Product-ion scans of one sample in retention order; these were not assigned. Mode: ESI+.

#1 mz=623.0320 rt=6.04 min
TALL: 477.985 540.004 623.032
MEDIUM: 331.945 393.963 413.970 415.964 455.984 475.991 558.015

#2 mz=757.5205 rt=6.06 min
TALL: 184.054 599.505 600.503
MEDIUM: 135.094 337.264 575.502
SHORT: 163.129 263.221 601.506 755.546

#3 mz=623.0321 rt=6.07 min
TALL: 477.986 540.004 623.031
MEDIUM: 393.963 413.970 455.982 475.989 558.017
SHORT: 415.966 541.007

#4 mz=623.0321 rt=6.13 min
TALL: 477.985 540.003 623.032
MEDIUM: 393.963 455.985 475.991 558.015
SHORT: 331.945 413.971 415.967

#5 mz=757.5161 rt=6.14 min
TALL: 599.503 600.509
MEDIUM: 184.054 263.222 575.507
SHORT: 137.109 175.129 491.373 573.487 601.517

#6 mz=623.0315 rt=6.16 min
TALL: 477.986 540.004 623.032
MEDIUM: 393.964 413.970 415.966 455.984 475.988 558.016
SHORT: 331.945

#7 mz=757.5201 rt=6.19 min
TALL: 599.502 600.508
MEDIUM: 184.055 263.220 337.264 601.511
SHORT: 245.211 264.227 491.369 545.417

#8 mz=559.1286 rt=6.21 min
TALL: 559.128
SHORT: 182.022 225.040 301.194 357.059 358.058

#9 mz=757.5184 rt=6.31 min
TALL: 599.502 600.507
MEDIUM: 184.055 263.227
SHORT: 123.092 163.126 163.988 573.487 575.498 601.508

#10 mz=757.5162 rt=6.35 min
TALL: 599.503 600.506
MEDIUM: 184.054 263.222 337.264
SHORT: 245.212 264.231 573.484 575.502 601.511

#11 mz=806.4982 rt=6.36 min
TALL: 184.054 207.980
MEDIUM: 547.469 599.502 621.488 763.435 806.496
SHORT: 185.060 208.991 764.428

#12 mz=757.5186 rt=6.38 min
TALL: 599.503 600.508
MEDIUM: 184.054 263.225 337.264
SHORT: 147.096 573.485 575.495 597.485 601.513

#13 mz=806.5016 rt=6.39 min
TALL: 184.055 207.981
MEDIUM: 120.940 547.469 599.503 763.420 806.509
SHORT: 575.501 621.485 719.469

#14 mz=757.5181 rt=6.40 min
TALL: 599.502 600.508
MEDIUM: 184.055 263.223
SHORT: 154.986 245.209 337.264 338.271 575.495 601.513

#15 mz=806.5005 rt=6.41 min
TALL: 184.053 207.981 763.427
MEDIUM: 236.017 547.466 599.497 621.490 719.456 764.431 806.499

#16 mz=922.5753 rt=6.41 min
TALL: 575.504 576.508
MEDIUM: 184.055
SHORT: 196.041 214.057 232.065 239.221 577.508 741.448 838.525

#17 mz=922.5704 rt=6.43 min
TALL: 575.502 576.506
MEDIUM: 166.029 184.055 577.509
SHORT: 214.053 337.269 348.034 741.438 763.440

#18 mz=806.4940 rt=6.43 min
TALL: 184.055 207.982 763.428
MEDIUM: 236.015 599.504 764.439 806.500
SHORT: 547.469 622.491 804.477

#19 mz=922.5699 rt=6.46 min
TALL: 575.503 576.504
MEDIUM: 184.051 577.510 763.434
SHORT: 166.029 324.039 599.516 741.448 838.524

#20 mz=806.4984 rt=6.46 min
TALL: 184.055 207.982 763.429
MEDIUM: 185.059 575.500 599.504 621.484 764.436 806.494
SHORT: 120.942

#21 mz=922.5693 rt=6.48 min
TALL: 575.503 576.505
MEDIUM: 577.508
SHORT: 184.053 196.041 214.055 232.067 324.035 337.261 599.506

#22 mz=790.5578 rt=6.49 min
TALL: 184.055
MEDIUM: 185.059 575.503
SHORT: 313.166 576.506 600.503 602.515 756.549 773.565 787.596

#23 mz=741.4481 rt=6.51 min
TALL: 461.199 741.447
MEDIUM: 599.502
SHORT: 124.913 142.926 305.237 337.267 462.207 463.202 600.506

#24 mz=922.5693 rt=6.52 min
TALL: 575.501 576.504
MEDIUM: 214.053 599.499
SHORT: 184.050 196.042 232.062 324.036 337.259 577.508

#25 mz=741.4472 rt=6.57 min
TALL: 461.200 741.446
MEDIUM: 599.501
SHORT: 97.071 124.915 142.926 305.240 337.263 462.203 600.506

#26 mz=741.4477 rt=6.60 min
TALL: 461.199 741.448
MEDIUM: 462.203 599.506
SHORT: 124.912 142.926 305.234 600.507 641.537 739.450

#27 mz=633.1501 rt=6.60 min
TALL: 633.151
SHORT: 109.075 631.394 631.521

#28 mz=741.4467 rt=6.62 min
TALL: 461.199 741.447
MEDIUM: 599.504
SHORT: 124.912 142.926 263.222 305.235 462.207 600.505 641.525

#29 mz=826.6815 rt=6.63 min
TALL: 184.054 262.240 599.504 628.600
MEDIUM: 132.079 263.241 600.499 646.610 647.611 741.451

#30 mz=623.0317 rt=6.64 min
TALL: 477.987 540.004 623.032
MEDIUM: 393.963 413.969 415.966 455.983 475.989 558.016
SHORT: 541.007

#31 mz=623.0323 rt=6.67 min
TALL: 540.004 623.031
MEDIUM: 331.946 393.963 413.970 415.967 455.982 475.990 477.985 558.015

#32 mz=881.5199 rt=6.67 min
TALL: 283.007
MEDIUM: 599.503 600.509 741.448 881.521
SHORT: 184.056 186.058 284.009 621.482 763.429

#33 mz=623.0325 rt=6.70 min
TALL: 477.985 540.004 623.031
MEDIUM: 331.945 393.965 413.971 415.964 455.982 475.992 558.015

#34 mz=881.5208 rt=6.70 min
TALL: 283.007
MEDIUM: 599.501 600.505 621.483 881.516
SHORT: 186.055 284.010 622.487 741.443 763.433

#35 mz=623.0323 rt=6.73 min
TALL: 540.004 623.031
MEDIUM: 393.964 415.967 455.983 475.990 477.985 558.015
SHORT: 331.945 541.008

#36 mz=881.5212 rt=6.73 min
TALL: 283.007
MEDIUM: 599.503 881.524
SHORT: 284.010 600.503 601.504 621.487 622.489 741.444 764.432

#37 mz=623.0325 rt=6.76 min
TALL: 477.985 540.004 623.032
MEDIUM: 331.944 393.964 413.973 415.965 455.983 475.989 558.017

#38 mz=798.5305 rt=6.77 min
TALL: 184.054 599.502 600.507
MEDIUM: 601.506 763.432
SHORT: 102.027 123.093 337.264 764.436 796.552

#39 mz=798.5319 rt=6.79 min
TALL: 184.054 599.502 600.510 763.429
MEDIUM: 102.029 601.509 764.432
SHORT: 263.225 337.264 364.274

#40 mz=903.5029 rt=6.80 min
TALL: 286.979 903.500
MEDIUM: 184.053 575.504 599.503 741.447
SHORT: 304.992 461.198 576.506 600.501

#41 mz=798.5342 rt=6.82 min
TALL: 184.054 599.504 600.504
MEDIUM: 263.222 763.431
SHORT: 95.058 175.130 185.060 601.509 764.432

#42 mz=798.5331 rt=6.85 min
TALL: 184.055 599.503 600.503
MEDIUM: 263.225 763.428
SHORT: 102.028 185.058 601.513 764.438 796.551

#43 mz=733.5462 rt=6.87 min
TALL: 184.054 733.546
MEDIUM: 597.487
SHORT: 163.987 185.057 575.504 589.480 619.471 695.465 730.537

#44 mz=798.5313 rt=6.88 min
TALL: 184.053 599.502 600.504
MEDIUM: 263.221 601.512 763.431 764.433
SHORT: 102.028 337.262 796.568

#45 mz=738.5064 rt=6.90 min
TALL: 120.941 163.987 461.200 575.502 597.485 598.491 599.497 695.465 738.510
MEDIUM: 576.504

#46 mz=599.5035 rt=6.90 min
TALL: 109.076 599.501
MEDIUM: 79.023 81.042 105.044 123.091 149.109 263.225 597.359 597.395

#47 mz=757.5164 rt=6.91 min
TALL: 184.055 599.504
MEDIUM: 600.507
SHORT: 133.079 154.988 185.063 263.224 337.265 575.505 601.514

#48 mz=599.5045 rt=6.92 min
TALL: 95.058 596.388 599.507
MEDIUM: 133.063 135.093 245.210 263.223 439.371 597.315 597.603

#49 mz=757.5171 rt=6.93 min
TALL: 184.054 599.503
MEDIUM: 600.505
SHORT: 154.990 185.057 263.224 337.264 575.505 601.508 661.497

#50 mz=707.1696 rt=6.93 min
TALL: 707.170
SHORT: 356.064 357.060 467.371 507.397 611.470 613.490 704.617 705.528 705.609

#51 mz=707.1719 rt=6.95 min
TALL: 704.614 707.169
MEDIUM: 467.363 607.393 611.470 613.474 705.448 705.510 705.620
SHORT: 357.056

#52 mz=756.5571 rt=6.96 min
TALL: 184.054 599.502
MEDIUM: 600.506
SHORT: 185.058 263.224 337.264 575.507 597.486 601.510 756.557

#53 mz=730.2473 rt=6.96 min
TALL: 184.053 619.475
MEDIUM: 597.492 629.474 635.464 727.465 728.462
SHORT: 185.059 631.494 717.452

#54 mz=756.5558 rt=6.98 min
TALL: 184.054
MEDIUM: 599.503 600.508
SHORT: 185.058 263.224 337.265 601.511 756.557

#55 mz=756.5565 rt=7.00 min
TALL: 184.054
MEDIUM: 599.504 600.505
SHORT: 185.057 263.223 337.264 461.202 601.507 756.559

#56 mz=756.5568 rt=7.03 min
TALL: 184.054
MEDIUM: 599.504 600.509
SHORT: 123.092 124.974 185.057 263.224 337.262 575.502 756.560

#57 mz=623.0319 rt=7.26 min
TALL: 540.003 623.033
MEDIUM: 393.965 413.971 455.985 475.992 477.988 541.009 558.015
SHORT: 415.968

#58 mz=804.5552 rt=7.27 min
TALL: 146.959 621.484 622.487 745.480 746.483 804.555
MEDIUM: 599.504 600.505 623.490
SHORT: 86.067

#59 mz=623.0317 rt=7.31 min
TALL: 540.004 623.032
MEDIUM: 393.964 415.964 455.987 475.987 477.988 541.007 558.017
SHORT: 331.944

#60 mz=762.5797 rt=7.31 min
TALL: 704.618 705.624
SHORT: 80.918 82.915 184.055 601.516 706.623 760.494

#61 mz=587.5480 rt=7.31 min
TALL: 587.548
SHORT: 585.481

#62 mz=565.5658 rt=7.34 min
TALL: 282.267 310.299 311.303
MEDIUM: 281.284 283.272 299.294 309.315 327.327
SHORT: 328.329 565.564

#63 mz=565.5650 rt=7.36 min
TALL: 282.267 310.300
MEDIUM: 281.283 283.271 299.294 309.316 311.304 327.327
SHORT: 300.297 565.566

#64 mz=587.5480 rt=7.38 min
TALL: 587.547
SHORT: 558.016

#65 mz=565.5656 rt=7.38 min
TALL: 282.266 310.300
MEDIUM: 281.283 283.270 299.295 309.315 311.302 327.327
SHORT: 328.331 565.566

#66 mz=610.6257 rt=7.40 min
TALL: 281.284 282.266 299.295 310.300 327.326 565.567
MEDIUM: 300.297 309.314 311.303 566.569

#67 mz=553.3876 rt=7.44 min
TALL: 313.170 550.628 551.352 551.631 553.386
MEDIUM: 263.184 314.169
SHORT: 86.068 137.076 551.259

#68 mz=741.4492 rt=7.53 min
TALL: 461.201 741.447
MEDIUM: 462.205 597.478 599.497
SHORT: 120.941 575.512 601.516 695.458 738.504

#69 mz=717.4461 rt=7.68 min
TALL: 461.199 621.484 717.447
MEDIUM: 120.941 437.196 575.502 599.505 601.522 622.490 623.505

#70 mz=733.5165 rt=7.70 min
TALL: 575.502 576.505
MEDIUM: 577.504
SHORT: 239.220 263.224 313.261 589.480 637.480 638.492 731.425

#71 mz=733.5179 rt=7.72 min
TALL: 575.503 576.507
MEDIUM: 637.479
SHORT: 154.991 239.221 263.224 437.192 638.484 731.425 731.531

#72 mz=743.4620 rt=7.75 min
TALL: 741.448 743.460
MEDIUM: 461.196 462.206 463.218
SHORT: 124.914 142.927 437.197 599.501 601.514

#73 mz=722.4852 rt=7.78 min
TALL: 599.503 601.518 621.484 623.500 624.508 719.460
MEDIUM: 120.941 602.525 622.486 722.488

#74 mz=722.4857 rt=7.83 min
TALL: 120.941 599.506 601.519 602.517 621.486 623.501 719.457
MEDIUM: 600.509 622.488 624.504

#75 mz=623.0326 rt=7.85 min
TALL: 477.986 540.004 623.030
MEDIUM: 393.964 413.966 455.980 475.990 541.011 558.017
SHORT: 415.968

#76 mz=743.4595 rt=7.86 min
TALL: 461.200 741.446 743.463
MEDIUM: 124.913 463.221
SHORT: 142.924 462.209 464.221 599.498 601.514

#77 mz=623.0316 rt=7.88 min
TALL: 477.987 540.006 558.018 623.034
MEDIUM: 393.961 413.970 415.966 455.988 475.992
SHORT: 541.009

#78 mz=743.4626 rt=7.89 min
TALL: 461.198 741.446 743.461
MEDIUM: 462.200 463.213
SHORT: 142.927 464.219 599.492 601.511 602.524

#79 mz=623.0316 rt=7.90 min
TALL: 477.985 540.002 558.016 623.035
MEDIUM: 331.945 393.966 415.965 455.982 475.990 541.004

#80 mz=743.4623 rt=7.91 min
TALL: 461.199 741.449 743.462
MEDIUM: 462.201 463.215
SHORT: 142.926 464.219 601.526 741.373 741.574

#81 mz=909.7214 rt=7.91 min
TALL: 909.720
MEDIUM: 741.449 743.458 907.703
SHORT: 613.484 653.473 718.456 719.448 742.443 744.469

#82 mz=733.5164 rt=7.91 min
TALL: 575.502 576.505
MEDIUM: 577.509
SHORT: 109.075 154.989 263.221 337.159 637.474 638.489 731.423

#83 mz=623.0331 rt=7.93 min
TALL: 540.002 558.014 623.030
MEDIUM: 393.964 413.972 415.970 455.982 475.990 477.985
SHORT: 331.946

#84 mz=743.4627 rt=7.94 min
TALL: 461.198 741.444 743.464
MEDIUM: 142.925 463.213
SHORT: 124.912 462.200 464.217 601.510 741.671

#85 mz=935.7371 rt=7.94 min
TALL: 935.736
MEDIUM: 933.721
SHORT: 319.212 639.503 653.488 739.427 740.427 745.485 804.553 932.707

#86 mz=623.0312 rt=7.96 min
TALL: 540.003 558.012 623.031
MEDIUM: 393.963 415.969 455.981 475.992 477.986
SHORT: 331.943 413.970

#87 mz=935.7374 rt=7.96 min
TALL: 935.736
MEDIUM: 933.721
SHORT: 176.043 639.495 653.484 717.449 740.426 804.557 931.708 932.721

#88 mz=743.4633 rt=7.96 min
TALL: 461.198 741.446 743.461
MEDIUM: 462.204 463.214
SHORT: 124.914 142.925 464.224 601.526 741.570

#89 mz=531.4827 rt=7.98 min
TALL: 531.484
SHORT: 123.018 155.089 162.029 181.067 184.961 188.997 192.989 529.361 529.418

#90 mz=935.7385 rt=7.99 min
TALL: 935.736
MEDIUM: 933.719
SHORT: 621.497 639.503 653.486 739.425 804.545 805.556 931.704 932.720

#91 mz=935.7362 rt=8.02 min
TALL: 933.725 935.736
MEDIUM: 639.508 804.563 932.718
SHORT: 653.481 717.461 739.422 805.549 931.700

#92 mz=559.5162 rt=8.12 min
TALL: 559.515
MEDIUM: 176.049 557.435
SHORT: 162.028 557.387

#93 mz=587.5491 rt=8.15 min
TALL: 587.549
SHORT: 133.997 176.046 184.961 585.458 585.523

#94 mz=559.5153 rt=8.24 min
TALL: 559.516
MEDIUM: 557.438
SHORT: 132.965 176.047 184.961 195.080 339.185

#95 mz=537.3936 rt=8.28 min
TALL: 537.393
MEDIUM: 282.270
SHORT: 162.030 176.049 256.251 281.280 283.269 299.292 341.195 535.315

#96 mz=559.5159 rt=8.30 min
TALL: 559.517
MEDIUM: 557.433
SHORT: 176.048 182.028 184.960 203.015 216.903 252.954 557.323 557.485

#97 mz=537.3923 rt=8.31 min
TALL: 537.392
MEDIUM: 282.267
SHORT: 162.028 176.045 184.962 284.282 299.304 341.195 369.190 408.781

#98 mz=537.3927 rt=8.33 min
TALL: 537.391
MEDIUM: 282.265
SHORT: 133.996 162.029 176.044 184.960 281.280 283.268 369.192 499.267

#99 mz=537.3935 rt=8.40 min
TALL: 537.392
MEDIUM: 176.046 184.961 282.268 283.273 299.289
SHORT: 162.030 293.123 535.281 535.325

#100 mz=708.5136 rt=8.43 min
TALL: 495.263 551.326 552.330 607.391 608.395 663.456 664.456
MEDIUM: 439.199 496.266 665.459

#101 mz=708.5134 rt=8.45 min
TALL: 495.262 551.328 552.329 607.391 608.394 663.456 664.459
MEDIUM: 439.200 496.268
SHORT: 609.395

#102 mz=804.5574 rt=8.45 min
TALL: 146.960 621.482 622.491 745.481 746.485 804.554
MEDIUM: 86.067 145.054 599.502 747.487

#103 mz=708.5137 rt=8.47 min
TALL: 495.262 551.326 552.332 607.392 608.393 663.455 664.457
MEDIUM: 439.201 496.266 665.458

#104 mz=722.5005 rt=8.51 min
TALL: 685.438 686.440
MEDIUM: 495.263 551.327 607.391
SHORT: 552.332 608.392 623.500 663.457 664.459

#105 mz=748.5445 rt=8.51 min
TALL: 86.067
MEDIUM: 495.268 551.330 607.393 663.453 685.441
SHORT: 552.342 608.390 745.474 748.553

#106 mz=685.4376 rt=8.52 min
TALL: 685.437
SHORT: 683.440

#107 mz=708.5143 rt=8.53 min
TALL: 495.263 551.327 552.329 607.391 608.394 663.455 664.457
MEDIUM: 439.199 496.268
SHORT: 609.401

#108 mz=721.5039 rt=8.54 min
TALL: 685.439 718.449
MEDIUM: 495.267 551.329 607.390 621.486 623.502 663.457 686.442 719.459

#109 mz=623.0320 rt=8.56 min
TALL: 540.005 623.029
MEDIUM: 331.943 393.964 413.973 415.967 455.984 475.987 477.983 558.009

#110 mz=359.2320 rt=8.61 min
TALL: 359.232
MEDIUM: 184.963
SHORT: 176.049

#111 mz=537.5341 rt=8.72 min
TALL: 282.266
MEDIUM: 281.284 283.270 299.293
SHORT: 176.047 284.277 300.295 537.533

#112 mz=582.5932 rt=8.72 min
TALL: 282.267 299.294
MEDIUM: 281.283 283.271 537.534 538.537
SHORT: 176.047 184.961 284.277 300.297

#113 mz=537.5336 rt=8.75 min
TALL: 282.267
MEDIUM: 281.282 283.270 299.294
SHORT: 284.275 300.295 537.530

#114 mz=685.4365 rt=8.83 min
TALL: 683.439 685.437
SHORT: 133.994 162.031 176.046 226.934 343.209 559.527 615.491 667.626

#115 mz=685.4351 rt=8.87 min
TALL: 683.437 685.436
SHORT: 176.045 192.990 619.515 666.650 667.642 683.628

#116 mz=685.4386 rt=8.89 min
TALL: 683.436 685.438
SHORT: 156.964 176.046 191.010 192.990 280.876 282.266 323.141 341.193

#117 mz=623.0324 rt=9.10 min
TALL: 540.003 623.031
MEDIUM: 393.962 455.978 475.985 477.984 558.012
SHORT: 176.046 413.976 621.414

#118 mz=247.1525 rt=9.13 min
TALL: 124.063
MEDIUM: 125.066 148.066 165.093
SHORT: 80.919 83.032 160.089

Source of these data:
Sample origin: Ramaria claviramulata
Acquired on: impact HD
Setting: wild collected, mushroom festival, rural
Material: mushroom fruiting body tissue
Extract: methanol
Project: Mount Pisgah Mushrooms 2019 Samples
Accession: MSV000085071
